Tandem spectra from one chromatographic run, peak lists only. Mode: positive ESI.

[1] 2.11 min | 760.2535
130.050, 44
148.061, 66
168.066, 136
196.061, 46
213.088, 54
214.072, 108
241.082, 129
259.093, 186
277.104, 51
343.114, 66
345.131, 1000
370.125, 67
372.142, 455
373.126, 752
438.152, 75
456.162, 238
484.157, 270
501.183, 120
502.167, 60
613.199, 104
742.239, 67
760.249, 229

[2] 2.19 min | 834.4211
129.103, 1000
171.113, 69
214.165, 78
487.258, 226
513.955, 80
563.306, 180
588.299, 91
611.530, 87
717.345, 111
834.429, 593

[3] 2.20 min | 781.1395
177.064, 163
248.994, 103
250.003, 104
251.010, 113
264.989, 139
291.005, 301
331.023, 317
352.036, 186
368.032, 120
378.017, 141
395.044, 132
396.028, 385
413.050, 102
414.039, 133
461.055, 166
478.076, 180
479.063, 467
506.072, 213
507.058, 1000
524.085, 449
590.096, 439
636.100, 120

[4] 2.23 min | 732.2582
120.047, 20
166.076, 69
208.088, 53
214.076, 37
241.088, 38
259.097, 31
259.124, 24
284.122, 27
299.133, 98
302.131, 18
317.144, 50
327.058, 25
327.080, 78
327.129, 1000
343.123, 28
345.064, 30
345.087, 67
345.139, 962
370.133, 17
388.145, 104
456.177, 33
714.257, 19

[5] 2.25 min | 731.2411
144.092, 33
154.990, 35
163.124, 33
166.075, 1000
167.078, 193
178.074, 67
214.034, 34
259.097, 34
295.099, 84
296.103, 108
297.103, 51
298.111, 34
322.262, 36
333.120, 43
538.193, 56
731.252, 76

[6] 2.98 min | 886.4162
108.902, 65
114.112, 80
227.102, 199
231.156, 94
324.158, 458
412.851, 116
437.244, 155
518.870, 101
522.223, 144
551.290, 137
567.235, 102
635.315, 152
670.344, 1000
691.980, 107
886.422, 126

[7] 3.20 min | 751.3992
93.013, 25
135.893, 40
155.082, 84
169.135, 119
195.113, 51
197.129, 71
236.141, 66
323.335, 61
330.171, 154
364.850, 54
427.224, 1000
751.395, 89

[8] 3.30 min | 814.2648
212.984, 55
241.083, 80
259.092, 88
262.095, 171
381.133, 1000
399.145, 197
426.153, 98
427.139, 271
538.171, 99
587.309, 77

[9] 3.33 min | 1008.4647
101.071, 49
129.067, 40
183.151, 204
199.110, 112
211.145, 40
222.090, 40
227.105, 249
240.100, 286
245.079, 112
282.182, 44
340.162, 40
342.134, 42
351.134, 43
360.144, 928
368.161, 983
437.246, 134
439.199, 1000
536.252, 284
570.284, 495
621.341, 131
641.320, 63
649.336, 264

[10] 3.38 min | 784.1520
92.917, 24
97.029, 53
104.125, 30
110.040, 39
115.917, 39
134.106, 40
136.063, 1000
250.096, 81
279.217, 48
304.016, 60
318.912, 64
348.074, 376
439.104, 118
453.279, 58
463.533, 66
464.053, 56
470.054, 193
675.415, 64
757.992, 67

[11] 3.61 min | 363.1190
70.065, 68
169.041, 30
183.912, 33
202.086, 38
215.083, 160
221.093, 49
229.099, 76
230.082, 40
233.093, 1000
234.077, 42
247.109, 55
257.093, 81
261.088, 92
275.105, 151
276.086, 51
285.089, 73
293.115, 170
303.099, 181
335.125, 67

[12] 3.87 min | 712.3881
86.098, 56
116.064, 72
116.073, 172
159.079, 95
183.154, 799
187.074, 83
199.112, 69
211.149, 418
215.144, 122
217.124, 624
268.170, 103
284.133, 80
288.123, 65
294.189, 199
312.201, 1000
383.202, 67
409.250, 84
427.267, 933
496.290, 125
498.268, 57
569.342, 62
597.340, 308

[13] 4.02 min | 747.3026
96.943, 24
150.955, 20
167.083, 32
195.079, 69
197.095, 22
217.112, 54
217.138, 874
227.105, 28
245.118, 1000
259.080, 201
328.137, 44
350.173, 23
356.134, 96
411.211, 30
475.210, 205
489.245, 118
503.206, 120
745.506, 22

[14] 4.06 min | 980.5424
108.076, 31
112.849, 34
126.092, 35
127.112, 37
137.054, 35
194.042, 49
195.113, 43
200.140, 159
211.145, 57
230.113, 72
308.198, 233
391.238, 157
409.245, 121
440.163, 52
537.306, 133
620.341, 106
638.355, 203
656.360, 78
735.401, 119
753.418, 1000
865.484, 224
980.538, 188

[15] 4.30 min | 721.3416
86.097, 66
120.083, 300
181.788, 45
199.111, 560
215.142, 79
225.127, 64
227.107, 1000
229.121, 56
235.110, 91
249.129, 70
267.138, 104
340.193, 343
357.424, 57
364.155, 49
376.191, 52
427.082, 51
455.223, 500
477.239, 78
489.204, 61
495.251, 65
574.297, 119
602.293, 154

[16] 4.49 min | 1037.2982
110.072, 315
115.087, 190
129.103, 320
152.083, 285
155.082, 207
180.079, 202
185.093, 223
213.089, 190
226.121, 537
256.132, 280
274.143, 1000
283.179, 166
310.143, 785
381.218, 367
409.212, 448
434.282, 167
462.275, 186
494.190, 217
499.253, 198
512.201, 219
634.336, 596
907.459, 178

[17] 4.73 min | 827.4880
169.134, 503
197.129, 250
232.856, 98
309.696, 109
326.172, 1000
397.252, 126
425.243, 543
480.246, 183
498.257, 193
538.324, 155
579.317, 302
597.326, 369
655.397, 208
692.398, 127
710.412, 123

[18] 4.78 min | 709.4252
86.097, 128
155.084, 1000
172.111, 66
226.161, 89
226.189, 59
227.178, 78
240.173, 99
254.153, 125
268.171, 846
353.260, 227
371.128, 87
381.258, 284
403.155, 110
422.249, 68
456.291, 837
493.321, 132

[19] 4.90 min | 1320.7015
155.082, 166
195.113, 101
226.119, 270
229.155, 1000
254.162, 133
256.129, 130
310.141, 283
337.224, 98
365.217, 104
381.219, 93
409.211, 169
434.275, 98
462.273, 182
466.269, 166
481.242, 148
484.278, 524
485.281, 103
634.331, 608
635.339, 160
709.388, 193
733.395, 154
1117.595, 126

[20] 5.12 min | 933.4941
120.080, 160
185.165, 48
199.107, 436
227.102, 861
229.119, 37
235.108, 67
267.134, 76
340.147, 40
340.187, 370
342.133, 46
376.186, 37
455.214, 753
477.238, 40
489.199, 43
552.342, 98
574.287, 126
602.283, 213
703.329, 74
721.339, 1000
814.427, 136
855.774, 44
933.493, 97

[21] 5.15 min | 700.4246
86.098, 355
102.056, 100
129.104, 1000
157.100, 736
189.127, 65
197.167, 70
199.184, 187
215.143, 128
225.164, 68
227.179, 87
229.123, 62
243.137, 116
286.145, 753
354.208, 125
371.235, 112
381.218, 65
399.232, 867
467.290, 97
484.323, 207
512.317, 605
597.409, 76
625.394, 115

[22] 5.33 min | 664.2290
95.085, 41
109.101, 29
179.048, 25
266.081, 34
280.100, 27
281.129, 157
283.108, 153
297.123, 31
298.132, 37
308.092, 89
311.947, 26
325.119, 190
357.145, 1000
523.470, 322
549.083, 30

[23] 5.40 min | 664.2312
81.070, 17
95.085, 31
109.101, 17
162.022, 22
174.055, 14
179.048, 37
233.061, 26
266.081, 27
281.129, 130
282.232, 15
283.108, 381
297.124, 37
298.130, 37
308.092, 85
325.119, 354
357.145, 1000
523.471, 177

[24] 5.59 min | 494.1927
129.173, 33
164.071, 141
166.050, 212
170.863, 31
182.082, 79
210.092, 38
224.107, 42
226.086, 53
227.118, 47
250.087, 49
252.103, 139
254.082, 1000
267.053, 36
267.116, 39
269.130, 141
270.112, 53
278.082, 60
285.124, 57
287.140, 144
296.094, 165
353.303, 35
389.155, 46

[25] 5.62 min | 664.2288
81.070, 25
83.085, 20
162.022, 20
166.968, 18
176.071, 55
179.049, 64
218.081, 27
233.060, 27
237.102, 27
279.113, 46
297.089, 28
297.124, 175
307.104, 18
308.092, 93
311.139, 33
315.134, 60
325.118, 789
329.149, 50
343.129, 100
357.144, 1000
357.196, 33
523.469, 172

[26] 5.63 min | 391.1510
71.086, 65
149.024, 1000
176.073, 65
192.044, 51
243.115, 53
246.752, 46
255.115, 100
271.110, 69
281.095, 496
285.126, 83
299.106, 430
313.122, 125
317.116, 135
323.102, 57
331.132, 507
341.116, 104
359.127, 393
391.150, 59

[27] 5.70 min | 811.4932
141.103, 241
157.134, 47
169.099, 458
185.131, 42
201.125, 129
229.120, 169
245.188, 167
276.274, 39
282.184, 398
286.143, 378
316.225, 45
333.011, 36
371.233, 106
399.228, 56
413.281, 1000
539.324, 51
567.322, 91
652.409, 95
680.405, 116
811.498, 67

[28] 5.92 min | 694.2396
107.957, 44
144.133, 46
279.115, 67
311.138, 63
313.120, 99
323.102, 80
327.098, 56
340.873, 55
355.130, 643
373.140, 156
387.157, 1000

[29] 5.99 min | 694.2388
106.906, 44
161.106, 37
163.908, 41
296.091, 60
311.138, 57
313.119, 129
323.102, 78
327.097, 90
355.130, 701
373.141, 194
387.158, 1000
553.509, 53

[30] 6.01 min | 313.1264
107.509, 57
209.079, 1000
213.074, 531
273.433, 50
313.128, 567

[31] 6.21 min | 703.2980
519.884, 327
598.249, 644
599.255, 608
669.430, 341
685.300, 1000

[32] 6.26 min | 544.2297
166.087, 147
182.082, 60
189.189, 55
210.113, 68
218.081, 134
250.107, 138
273.089, 60
287.104, 178
301.119, 75
319.131, 106
347.125, 1000
361.141, 585
363.158, 103
375.157, 428
379.152, 378

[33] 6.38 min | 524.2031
152.070, 44
162.054, 38
182.046, 32
194.081, 250
196.060, 265
224.109, 40
226.088, 41
227.119, 49
250.086, 36
252.102, 63
253.097, 57
254.081, 1000
267.114, 53
268.097, 32
269.129, 111
285.124, 35
287.139, 139
296.092, 153
313.117, 52
407.318, 25
524.204, 57

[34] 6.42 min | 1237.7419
183.149, 471
211.144, 873
296.234, 95
310.213, 352
324.228, 1000
381.288, 75
395.303, 142
409.282, 169
423.297, 985
520.348, 116
538.323, 174
633.432, 192
639.370, 108
708.391, 68
732.499, 265
815.448, 273
831.566, 286
960.607, 251
1043.644, 100
1061.653, 104
1130.676, 187
1237.731, 141

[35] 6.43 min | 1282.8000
183.150, 401
211.145, 866
296.233, 103
310.214, 504
324.230, 977
395.304, 147
409.283, 185
423.299, 1000
538.325, 192
621.361, 105
633.435, 232
639.375, 127
732.506, 331
815.455, 372
831.575, 291
939.419, 88
960.618, 265
1043.655, 122
1061.664, 212
1112.678, 94
1130.683, 328
1237.738, 362

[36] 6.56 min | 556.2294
89.060, 88
147.068, 97
166.049, 109
180.066, 264
196.098, 133
198.076, 129
212.092, 207
222.077, 824
243.113, 377
285.125, 1000
343.130, 74
385.141, 101
387.157, 63
403.152, 873
403.208, 67

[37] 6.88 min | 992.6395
104.034, 49
114.102, 49
119.126, 74
162.076, 94
183.150, 574
211.145, 989
211.167, 110
277.921, 82
285.842, 90
297.030, 79
310.214, 521
324.230, 1000
368.714, 98
374.959, 83
409.282, 96
423.299, 912
520.357, 149
570.352, 768
633.436, 254
732.502, 262
831.569, 222

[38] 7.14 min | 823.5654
132.102, 89
164.975, 80
183.149, 796
211.145, 547
231.171, 353
280.927, 91
284.197, 260
310.214, 341
340.078, 103
441.309, 1000
476.734, 98
480.324, 101
593.405, 136
692.469, 137
823.560, 165

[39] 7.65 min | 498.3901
114.091, 1000
209.162, 43
227.176, 177
228.161, 477
245.187, 195
340.260, 114
341.245, 452
358.273, 265
426.387, 41
498.393, 227

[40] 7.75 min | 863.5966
98.957, 40
155.913, 61
183.150, 510
211.145, 815
231.171, 165
310.214, 254
324.229, 1000
382.256, 76
394.811, 77
395.302, 107
423.299, 834
441.309, 553
520.357, 99
593.125, 70
633.434, 190
732.502, 110

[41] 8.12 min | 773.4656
114.979, 22
143.010, 89
145.026, 84
161.021, 64
187.036, 27
205.011, 44
207.026, 58
231.027, 36
241.022, 30
249.037, 21
325.215, 19
327.096, 40
369.106, 110
371.220, 188
413.195, 29
415.210, 104
433.220, 20
573.349, 40
574.334, 19
627.359, 22
688.377, 53
773.462, 1000

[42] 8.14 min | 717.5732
115.088, 1000
116.072, 67
133.099, 30
141.068, 28
157.100, 31
158.083, 17
305.264, 49
323.276, 189
324.258, 16
341.237, 20
341.286, 469
342.270, 47
359.243, 35
359.297, 787

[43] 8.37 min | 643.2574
124.998, 44
195.063, 394
199.172, 50
213.075, 136
263.319, 53
281.101, 1000
299.111, 312
347.303, 70
367.138, 747
367.184, 64
385.148, 431
419.143, 59
453.175, 345
471.185, 223
484.527, 52
487.793, 47
513.115, 49
539.210, 136
557.223, 129
643.261, 681

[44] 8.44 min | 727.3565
116.072, 155
183.153, 472
211.148, 344
261.081, 41
307.089, 180
326.214, 300
374.169, 1000
402.164, 402
450.264, 32
499.221, 128
522.714, 33
580.439, 29
696.974, 31

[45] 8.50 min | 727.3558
116.072, 130
183.153, 439
191.090, 23
211.148, 346
261.081, 51
279.093, 58
307.089, 141
326.214, 264
331.927, 26
374.169, 1000
402.164, 369
499.220, 63
632.133, 23

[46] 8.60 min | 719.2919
121.965, 57
177.200, 69
180.069, 233
192.068, 83
196.099, 91
222.080, 559
242.948, 58
243.117, 432
285.129, 1000
299.143, 76
345.150, 67
357.987, 55
375.162, 70
401.141, 62
550.237, 62
566.224, 358
568.240, 124
578.526, 123
659.807, 66
705.141, 59

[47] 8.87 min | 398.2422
89.060, 186
114.060, 47
115.965, 98
133.087, 63
255.205, 72
314.804, 47
398.244, 1000

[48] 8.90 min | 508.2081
107.988, 66
166.050, 214
224.023, 129
241.135, 207
283.145, 435
286.131, 90
301.156, 1000

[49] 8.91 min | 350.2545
84.995, 38
87.062, 227
91.021, 190
93.036, 41
105.073, 435
107.052, 95
109.032, 149
115.094, 805
117.073, 88
133.104, 967
135.084, 274
143.089, 716
156.121, 78
165.055, 86
171.120, 1000
218.160, 55

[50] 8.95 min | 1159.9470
115.087, 563
128.119, 25
145.927, 27
177.825, 29
211.905, 33
259.048, 31
333.292, 50
351.302, 148
369.313, 322
387.325, 1000
559.730, 40
893.343, 38

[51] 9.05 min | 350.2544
87.062, 238
91.021, 169
105.073, 474
107.052, 63
109.031, 137
115.094, 821
117.073, 70
133.104, 914
135.083, 253
143.089, 633
156.120, 84
171.120, 1000
218.157, 76

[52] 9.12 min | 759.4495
93.858, 34
99.985, 36
203.091, 61
227.779, 80
227.803, 71
299.064, 77
492.327, 73
674.367, 116
759.451, 1000

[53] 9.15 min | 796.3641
409.176, 1000
410.179, 974
435.268, 14
596.363, 29
678.366, 18

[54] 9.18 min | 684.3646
81.069, 56
89.060, 140
91.900, 52
133.086, 90
295.750, 64
359.029, 70
436.157, 86
449.161, 58
465.153, 166
490.203, 72
684.368, 1000

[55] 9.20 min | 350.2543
62.905, 31
75.026, 40
87.062, 301
91.021, 200
91.054, 53
105.073, 501
107.052, 94
109.031, 172
115.094, 825
117.073, 62
133.104, 982
135.084, 247
143.089, 641
147.080, 35
156.121, 92
171.120, 1000
308.683, 45

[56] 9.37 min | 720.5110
87.045, 142
89.061, 1000
117.093, 81
131.072, 30
133.088, 469
151.917, 17
157.160, 35
175.099, 24
177.115, 96
201.188, 34
221.142, 37
245.214, 30
249.075, 21
264.162, 21
363.861, 20
579.545, 125
657.076, 21
703.490, 38
720.521, 41

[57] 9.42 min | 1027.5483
108.044, 15
109.028, 24
126.054, 256
144.065, 941
162.076, 13
219.210, 16
254.247, 22
320.259, 24
332.257, 56
338.267, 26
350.269, 433
352.761, 16
380.280, 125
398.290, 513
398.350, 26
416.236, 34
416.301, 1000

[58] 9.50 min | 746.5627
86.984, 46
87.045, 141
89.061, 1000
131.072, 124
133.088, 736
158.937, 45
177.115, 127
183.177, 56
229.003, 59
247.015, 55
251.891, 42
315.043, 66
316.045, 77
402.082, 72
547.345, 180
605.546, 103

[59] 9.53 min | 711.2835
89.061, 40
127.943, 34
153.077, 32
195.066, 383
201.947, 30
281.068, 48
281.106, 1000
367.088, 46
367.143, 905
453.182, 580
539.220, 300
554.842, 31
625.258, 155
651.587, 38

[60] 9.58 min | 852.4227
101.922, 73
116.156, 87
155.071, 1000
156.074, 345
217.085, 114
241.110, 231
242.112, 143
259.119, 267
260.121, 166
345.155, 259
474.528, 117

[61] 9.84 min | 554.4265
75.044, 14
87.044, 44
89.060, 1000
133.087, 611
142.051, 30
143.011, 18
177.113, 124
211.853, 13
214.997, 17
217.014, 17
221.139, 37
283.178, 40
302.138, 15
327.205, 110
371.231, 297
396.320, 13
471.239, 22

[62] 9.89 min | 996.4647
106.849, 36
155.070, 1000
173.083, 75
241.107, 182
259.119, 236
345.156, 236
428.173, 63
431.191, 128
449.853, 71
463.214, 70
523.698, 56
541.346, 56
581.645, 58
645.359, 80
912.976, 58

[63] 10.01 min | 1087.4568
195.065, 133
228.925, 53
243.763, 54
281.103, 314
295.115, 66
344.912, 63
348.279, 60
367.140, 235
381.159, 71
385.151, 99
453.174, 86
460.711, 60
471.196, 59
539.216, 73
553.230, 110
643.263, 97
725.313, 102
1087.466, 1000

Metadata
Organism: Burkholderia
MS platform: Orbitrap ID-X
Preparation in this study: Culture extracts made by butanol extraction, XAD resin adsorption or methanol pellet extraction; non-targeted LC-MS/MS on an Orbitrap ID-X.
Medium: M20
Extract: methanol pellet extraction
Method: Orbitrap ID-X LC-MS/MS
Title: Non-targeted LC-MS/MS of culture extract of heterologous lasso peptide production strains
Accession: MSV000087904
